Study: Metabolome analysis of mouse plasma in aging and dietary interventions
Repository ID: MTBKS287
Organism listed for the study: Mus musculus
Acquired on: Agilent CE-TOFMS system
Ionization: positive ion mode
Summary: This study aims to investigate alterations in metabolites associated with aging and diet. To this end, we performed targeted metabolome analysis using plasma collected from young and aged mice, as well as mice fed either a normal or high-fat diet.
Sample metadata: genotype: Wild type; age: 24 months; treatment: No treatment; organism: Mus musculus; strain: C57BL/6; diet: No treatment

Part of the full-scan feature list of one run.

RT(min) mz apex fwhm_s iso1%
10.82 425.213 6.1e3 15 -
10.82 51.106 2.7e3 24 -
10.83 149.007 2.0e4 17 -
10.83 135.002 4.3e3 17 -
10.87 83.149 2.9e3 10 -
10.89 66.024 8.5e3 11 -
10.91 68.019 3.8e3 13 -
10.91 121.069 2.9e3 3 -
10.92 66.277 7.0e3 6 -
10.92 67.361 2.5e3 5 -
10.96 68.076 2.6e3 5 -
10.97 74.136 3.0e3 5 -
10.98 84.077 2.6e3 200 -
11.00 67.205 3.0e3 7 -
11.00 67.002 2.9e3 5 -
11.03 66.587 4.7e3 5 -
11.03 67.275 2.6e3 3 -
11.06 134.997 6.1e3 7 -
11.06 68.998 5.2e3 20 -
11.07 385.291 2.6e3 19 -
11.08 65.743 1.5e4 11 -
11.08 65.967 8.8e3 5 -
11.08 297.239 2.5e3 3 -
11.10 68.067 2.5e3 13 -
11.17 66.494 5.1e3 7 -
11.19 66.160 1.2e4 6 -
11.23 65.640 1.8e4 7 -
11.23 149.007 1.8e4 5 -
11.23 66.028 8.5e3 9 -
11.23 125.039 2.8e3 22 -
11.25 65.822 1.2e4 6 -
11.25 66.488 5.2e3 5 -
11.26 66.709 3.7e3 6 -
11.27 66.253 7.2e3 5 -
11.27 97.172 3.8e3 20 -
11.28 66.888 3.5e3 7 -
11.28 66.917 3.3e3 6 -
11.30 425.213 6.4e3 17 -
11.30 66.418 5.7e3 4 -
11.31 134.996 6.6e3 6 -
11.31 165.059 3.4e3 57 -
11.31 84.962 3.4e3 9 -
11.32 66.182 1.2e4 7 -
11.32 162.991 5.2e3 7 -
11.32 67.238 2.8e3 5 -
11.32 385.291 2.5e3 15 -
11.33 107.073 3.9e3 25 -
11.33 97.170 3.9e3 5 -
11.35 83.149 2.7e3 12 -
11.36 161.127 1.5e4 3 -
11.38 88.066 5.6e3 4 -
11.41 205.196 8.4e3 576 -
11.41 377.330 3.6e3 207 -
11.42 66.954 3.1e3 6 -
11.45 66.474 5.1e3 3 -
11.45 61.041 2.7e3 597 -
11.45 117.010 2.6e3 13 -
11.46 162.996 2.5e3 3 -
11.49 66.502 5.2e3 4 -
11.49 67.418 2.5e3 7 -
11.50 425.220 6.1e3 9 -
11.51 83.149 2.7e3 18 -
11.52 65.996 8.7e3 7 -
11.52 425.213 6.6e3 21 -
11.52 64.018 4.4e3 71 -
11.53 97.211 2.5e3 12 -
11.55 51.105 2.5e3 30 -
11.59 97.172 4.5e3 48 -
11.59 87.042 3.3e3 80 -
11.60 162.995 2.6e3 9 -
11.61 425.220 6.5e3 5 -
11.61 68.018 3.9e3 5 -
11.62 66.160 1.2e4 8 -
11.63 107.069 4.2e3 6 -
11.63 197.229 2.5e3 41 -
11.65 67.200 2.9e3 7 -
11.66 117.010 2.8e3 10 -
11.68 66.314 6.6e3 5 -
11.69 162.991 4.7e3 30 -
11.69 66.846 3.5e3 5 -
11.69 84.962 3.1e3 17 -
11.70 153.030 6.3e3 251 -
11.70 114.067 5.3e3 5 -
11.70 116.986 4.7e3 26 -
11.70 297.239 2.6e3 18 -
11.71 149.007 2.0e4 25 -
11.73 67.021 3.2e3 5 -
11.73 97.216 2.5e3 7 -
11.75 66.653 4.6e3 3 -
11.75 311.254 4.6e3 47 -
11.75 66.615 4.4e3 5 -
11.76 66.024 8.7e3 5 -
11.77 87.080 2.5e3 92 -
11.78 162.995 2.8e3 19 -
11.79 66.230 7.4e3 4 -
11.79 116.996 6.0e3 5 -
11.79 134.997 5.9e3 6 -
11.79 66.671 4.1e3 4 -
11.85 123.056 4.2e3 4 -
11.85 311.261 4.0e3 5 -
